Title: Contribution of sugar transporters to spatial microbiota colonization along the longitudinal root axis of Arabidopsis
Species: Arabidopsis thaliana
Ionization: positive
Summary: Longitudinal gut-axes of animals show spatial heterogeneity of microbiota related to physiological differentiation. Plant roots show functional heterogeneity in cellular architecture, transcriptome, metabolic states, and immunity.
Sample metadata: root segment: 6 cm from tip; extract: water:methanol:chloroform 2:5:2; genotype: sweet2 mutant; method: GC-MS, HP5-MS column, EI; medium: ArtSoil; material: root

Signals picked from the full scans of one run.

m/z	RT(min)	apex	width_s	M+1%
189.0	13.87	3.2e3	3	-
254.0	13.87	1.6e3	2	-
221.0	13.89	2.0e3	5	-
429.1	13.89	2.7e3	2	-
355.0	13.89	1.6e3	2	-
118.0	13.91	1.6e3	3	-
130.0	13.92	4.6e3	2	-
315.0	13.92	2.3e3	2	-
246.1	13.92	7.3e3	1	27
270.1	13.92	5.0e3	2	29
299.0	13.92	3.9e3	2	29
230.1	13.92	3.5e3	2	-
357.1	13.92	3.1e3	2	32
102.0	13.92	2.4e3	2	-
360.1	13.92	2.3e3	1	38
318.1	13.92	1.9e3	1	-
305.1	13.93	4.5e3	1	34
227.0	13.93	2.6e3	2	-
143.0	13.93	2.5e3	2	-
255.0	13.93	2.3e3	2	-
243.0	13.93	1.6e3	2	-
392.1	13.94	1.7e3	2	-
193.0	13.96	2.3e3	3	22
174.0	13.97	1.9e3	2	-
191.1	13.97	1.5e4	2	-
192.0	13.97	3.5e3	1	-
142.0	13.97	2.9e3	4	-
256.1	13.99	2.0e3	2	-
333.1	14.00	8.1e3	2	33
117.0	14.00	8.1e3	3	-
157.0	14.00	3.7e3	3	-
143.0	14.01	6.4e3	2	-
292.1	14.01	4.9e3	2	33
215.0	14.01	4.3e3	2	-
218.0	14.01	3.2e3	4	-
163.0	14.01	2.7e3	2	-
244.0	14.01	1.8e3	2	-
133.0	14.01	1.4e4	2	-
129.1	14.01	1.4e4	2	-
221.1	14.01	1.3e4	2	24
217.1	14.01	1.2e4	4	-
231.1	14.01	9.9e3	2	25
67.0	14.01	6.5e3	2	-
285.0	14.01	6.3e3	2	25
72.1	14.01	5.3e3	2	-
303.1	14.01	5.3e3	2	34
115.0	14.01	5.2e3	2	-
219.0	14.01	2.8e3	3	-
245.0	14.01	2.8e3	2	-
99.0	14.01	2.7e3	2	-
171.0	14.01	2.5e3	2	-
141.0	14.01	2.3e3	2	-
119.0	14.01	2.2e3	3	-
135.0	14.01	2.0e3	3	-
392.1	14.01	2.0e3	2	-
97.0	14.01	1.9e3	3	-
173.0	14.01	1.9e3	2	-
331.0	14.01	1.9e3	2	-
145.0	14.01	1.8e3	2	-
138.9	14.01	1.7e3	2	-
229.1	14.01	6.1e3	2	-
185.0	14.01	5.8e3	2	19
319.1	14.01	5.2e3	2	-
301.0	14.01	4.7e3	2	31
189.0	14.01	3.6e3	2	-
116.0	14.01	3.4e3	2	-
190.0	14.01	3.2e3	2	-
111.0	14.01	2.1e3	2	-
287.0	14.01	1.9e3	2	-
201.0	14.01	1.9e3	2	-
320.1	14.01	1.9e3	2	-
230.0	14.01	1.9e3	2	-
169.0	14.01	1.8e3	2	-
95.0	14.01	1.6e3	3	-
421.1	14.01	1.6e3	2	44
155.0	14.02	2.4e3	3	-
291.0	14.02	1.7e3	2	-
242.2	14.08	1.6e3	2	-
146.1	14.08	3.3e3	7	-
132.0	14.08	8.2e3	2	-
129.0	14.08	7.7e3	2	-
145.0	14.08	4.3e3	2	-
160.1	14.08	3.9e3	2	-
201.1	14.08	1.7e3	2	-
119.0	14.09	2.3e3	4	-
257.1	14.09	1.7e3	2	-
217.1	14.10	1.1e4	2	-
204.1	14.10	5.0e3	2	-
191.0	14.10	3.1e3	4	-
218.1	14.10	4.6e3	2	-
118.1	14.10	6.3e3	3	-
194.0	14.10	1.6e3	3	-
179.0	14.10	1.6e3	2	-
209.1	14.11	4.8e3	2	-
224.1	14.11	4.7e3	2	24
231.0	14.11	2.0e3	3	-
189.0	14.12	2.1e3	6	-
231.1	14.12	1.6e3	2	-
292.1	14.12	6.4e3	2	-
333.1	14.12	6.4e3	2	34
